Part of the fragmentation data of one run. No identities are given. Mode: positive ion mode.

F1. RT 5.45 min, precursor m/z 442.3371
vs [> 70 %]: 203.126 / 307.206 / 324.334 | s [30–70 %]: 59.051 / 139.110 / 324.243 / 425.304 / 425.328 / 427.395 | m [10–30 %]: 117.093 / 149.021 / 149.100 / 156.031 / 175.131 / 289.208 / 407.418 / 410.415 / 427.370 / 442.336 | w [≤ 10 %]: 55.057 / 173.122

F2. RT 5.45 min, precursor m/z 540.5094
vs [> 70 %]: 165.091 / 203.128 / 427.377 | s [30–70 %]: 463.374 | m [10–30 %]: 59.061 / 193.085 / 211.093 / 315.254 / 324.322 / 425.304 / 442.337 / 444.408 / 498.321 / 498.344 / 498.384 / 523.408 / 540.513 | w [≤ 10 %]: 137.094 / 139.109 / 175.126 / 191.101 / 253.105 / 271.116 / 324.211 / 375.345 / 410.414 / 427.312 / 427.417 / 444.334 / 463.442 / 498.416 / 523.466

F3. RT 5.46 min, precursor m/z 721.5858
vs [> 70 %]: 721.578 | s [30–70 %]: 184.072 | m [10–30 %]: 165.091 / 463.384 | w [≤ 10 %]: 191.103 / 203.126 / 211.096 / 315.246 / 324.328 / 425.341 / 427.382 / 442.342 / 444.403 / 498.327 / 498.418 / 523.391 / 540.413 / 540.511

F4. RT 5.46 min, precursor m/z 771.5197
vs [> 70 %]: 754.537 | s [30–70 %]: 184.073 | m [10–30 %]: 721.586 / 728.520

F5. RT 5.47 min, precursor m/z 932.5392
vs [> 70 %]: 900.551 | s [30–70 %]: 717.484 | m [10–30 %]: 841.477 | w [≤ 10 %]: 932.538

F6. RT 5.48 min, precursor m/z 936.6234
vs [> 70 %]: 878.566 | s [30–70 %]: 936.620 | m [10–30 %]: 900.553 | w [≤ 10 %]: 184.073

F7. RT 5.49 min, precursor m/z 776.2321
vs [> 70 %]: 730.540 / 776.232 | s [30–70 %]: 371.102 | m [10–30 %]: 184.073 / 299.063 / 355.070 / 429.090 / 445.120 / 503.109 / 692.520 / 741.195 | w [≤ 10 %]: 223.063 / 297.081 / 359.028 / 519.140

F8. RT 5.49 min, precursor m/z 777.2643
vs [> 70 %]: 355.070 / 371.102 / 730.537 | s [30–70 %]: 299.062 / 356.070 / 359.028 / 372.103 / 429.087 / 445.120 / 503.104 | m [10–30 %]: 223.064 / 285.009 / 297.081 / 300.062 / 430.085 / 446.120 / 504.106 / 692.524 / 741.198 / 742.188 | w [≤ 10 %]: 225.043 / 281.050 / 298.082 / 360.028 / 373.082 / 389.112 / 390.108 / 415.037 / 519.138 / 520.142

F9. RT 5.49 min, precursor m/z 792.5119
vs [> 70 %]: 777.231 | s [30–70 %]: 776.236 | m [10–30 %]: 299.062 / 355.071 / 356.072 / 359.028 / 371.101 / 372.102 / 385.275 / 429.088 / 430.089 / 445.120 / 446.118 / 504.111 / 730.539 / 742.197 / 792.523 | w [≤ 10 %]: 223.064 / 285.011 / 297.086 / 300.063 / 360.030 / 503.109

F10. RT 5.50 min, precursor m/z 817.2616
vs [> 70 %]: 777.231 | s [30–70 %]: 730.535 / 776.232 / 792.524 / 817.260 | m [10–30 %]: 219.175 / 355.068 / 356.071 / 359.027 / 371.100 / 372.102 / 385.273 / 430.088 / 445.116 / 446.121 / 742.193 | w [≤ 10 %]: 59.063 / 220.178 / 299.061 / 310.276 / 360.025 / 429.087 / 503.100 / 504.111 / 519.134 / 603.522

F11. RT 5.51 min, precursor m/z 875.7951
vs [> 70 %]: 675.534 / 860.539 | m [10–30 %]: 777.242 / 817.264 | w [≤ 10 %]: 730.539 / 776.226 / 792.520 / 817.564 / 843.477

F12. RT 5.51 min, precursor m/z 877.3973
vs [> 70 %]: 675.536 / 860.547 | m [10–30 %]: 184.073 / 777.237 / 817.258 | w [≤ 10 %]: 600.509 / 615.526 / 649.522 / 776.240 / 792.509 / 792.542 / 817.558 / 843.491 / 860.654 / 875.575

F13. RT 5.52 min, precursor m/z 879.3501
vs [> 70 %]: 184.073 | s [30–70 %]: 185.075 | m [10–30 %]: 876.768 | w [≤ 10 %]: 125.000 / 184.961 / 569.343

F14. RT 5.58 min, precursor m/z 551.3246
vs [> 70 %]: 439.204 / 551.329 | s [30–70 %]: 383.141 / 495.266 | m [10–30 %]: 327.078

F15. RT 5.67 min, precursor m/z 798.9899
vs [> 70 %]: 792.556 | m [10–30 %]: 184.073 / 780.555

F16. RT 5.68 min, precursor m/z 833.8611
vs [> 70 %]: 822.483 | s [30–70 %]: 792.554 | m [10–30 %]: 780.553 | w [≤ 10 %]: 184.072

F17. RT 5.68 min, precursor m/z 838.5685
vs [> 70 %]: 697.507 | m [10–30 %]: 695.503 / 696.506 | w [≤ 10 %]: 780.553 / 822.483 / 833.579

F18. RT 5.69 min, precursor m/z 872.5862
vs [> 70 %]: 697.511 / 852.552 | s [30–70 %]: 872.589 | m [10–30 %]: 669.484 / 696.507 / 793.481 / 838.526 | w [≤ 10 %]: 184.072 / 695.504

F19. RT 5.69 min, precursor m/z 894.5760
vs [> 70 %]: 697.509 / 852.551 / 872.579 | s [30–70 %]: 695.502 / 836.521 / 894.574 | m [10–30 %]: 793.477 / 838.531 | w [≤ 10 %]: 184.072 / 669.468 / 669.497 / 696.503

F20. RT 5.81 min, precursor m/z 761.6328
vs [> 70 %]: 703.575 | s [30–70 %]: 738.516 | m [10–30 %]: 184.073 / 597.488 / 761.624

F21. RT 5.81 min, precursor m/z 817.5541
vs [> 70 %]: 703.575 | s [30–70 %]: 817.548 | m [10–30 %]: 184.073 / 219.174 / 761.624 | w [≤ 10 %]: 179.107 / 738.517 / 744.458

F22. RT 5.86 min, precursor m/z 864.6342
vs [> 70 %]: 647.504 | s [30–70 %]: 788.523 | m [10–30 %]: 806.568 | w [≤ 10 %]: 184.073 / 603.535 / 651.536 / 679.556

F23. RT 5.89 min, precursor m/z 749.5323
vs [> 70 %]: 729.591 / 744.556 | s [30–70 %]: 184.073 / 577.520

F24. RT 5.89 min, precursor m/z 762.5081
vs [> 70 %]: 756.556 | s [30–70 %]: 184.073 | m [10–30 %]: 577.518 / 621.486 / 762.518

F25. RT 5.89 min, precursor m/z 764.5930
vs [> 70 %]: 706.538 | s [30–70 %]: 756.555 | m [10–30 %]: 184.073 / 577.520 / 621.489 / 623.500 / 762.518

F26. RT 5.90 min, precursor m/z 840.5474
vs [> 70 %]: 806.572 / 840.550 | s [30–70 %]: 699.525 | m [10–30 %]: 184.074 / 651.537 | w [≤ 10 %]: 655.549 / 698.525 / 782.569

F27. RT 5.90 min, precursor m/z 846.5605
vs [> 70 %]: 699.527 / 840.551 | s [30–70 %]: 806.568 | m [10–30 %]: 651.531 / 846.567 | w [≤ 10 %]: 655.548 / 697.516 / 698.518 / 782.569

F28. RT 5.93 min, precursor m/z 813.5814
vs [> 70 %]: 628.537 | m [10–30 %]: 627.535 | w [≤ 10 %]: 341.306 / 342.309

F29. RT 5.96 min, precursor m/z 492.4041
vs [> 70 %]: 449.342 | m [10–30 %]: 102.129 / 337.211 / 363.166 / 366.225 / 366.254 / 366.275 / 419.246 / 449.372 / 475.294 | w [≤ 10 %]: 149.020 / 279.093 / 307.106 / 366.384

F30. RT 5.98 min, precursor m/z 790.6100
vs [> 70 %]: 732.552 | m [10–30 %]: 184.073 / 790.601 | w [≤ 10 %]: 369.351 / 597.485 / 738.512

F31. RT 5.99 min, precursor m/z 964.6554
vs [> 70 %]: 627.531 | s [30–70 %]: 812.542 / 906.597 | w [≤ 10 %]: 184.073 / 341.302 / 651.531 / 652.544 / 851.567

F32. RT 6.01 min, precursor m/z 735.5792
vs [> 70 %]: 184.073 / 369.350 / 603.532 | s [30–70 %]: 185.076 | m [10–30 %]: 186.078

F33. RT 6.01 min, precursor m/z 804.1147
vs [> 70 %]: 603.535 | s [30–70 %]: 735.557 / 754.532 | m [10–30 %]: 792.574 | w [≤ 10 %]: 695.460 / 734.558 / 775.549

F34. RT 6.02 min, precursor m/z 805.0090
vs [> 70 %]: 603.533 | m [10–30 %]: 735.564 / 754.536 / 792.577 | w [≤ 10 %]: 184.073 / 571.466 / 734.553 / 775.539

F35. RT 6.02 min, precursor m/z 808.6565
vs [> 70 %]: 184.072 | s [30–70 %]: 185.075 | m [10–30 %]: 186.076 / 805.998 | w [≤ 10 %]: 124.999 / 603.535

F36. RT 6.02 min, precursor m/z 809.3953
vs [> 70 %]: 184.073 | s [30–70 %]: 185.076 | m [10–30 %]: 186.077 | w [≤ 10 %]: 806.999

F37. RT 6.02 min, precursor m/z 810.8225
vs [> 70 %]: 184.073 | s [30–70 %]: 185.076 / 186.077 | w [≤ 10 %]: 187.081 / 625.520 / 808.577

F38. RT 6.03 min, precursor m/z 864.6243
vs [> 70 %]: 806.567 | s [30–70 %]: 723.533 | m [10–30 %]: 184.072 / 832.585

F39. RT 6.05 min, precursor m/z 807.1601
vs [> 70 %]: 184.073 | m [10–30 %]: 185.075 | w [≤ 10 %]: 125.000 / 805.002

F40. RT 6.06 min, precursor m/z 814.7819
vs [> 70 %]: 673.519 | m [10–30 %]: 629.543 / 806.573 / 807.576 | w [≤ 10 %]: 184.073

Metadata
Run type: pooled QC
Study: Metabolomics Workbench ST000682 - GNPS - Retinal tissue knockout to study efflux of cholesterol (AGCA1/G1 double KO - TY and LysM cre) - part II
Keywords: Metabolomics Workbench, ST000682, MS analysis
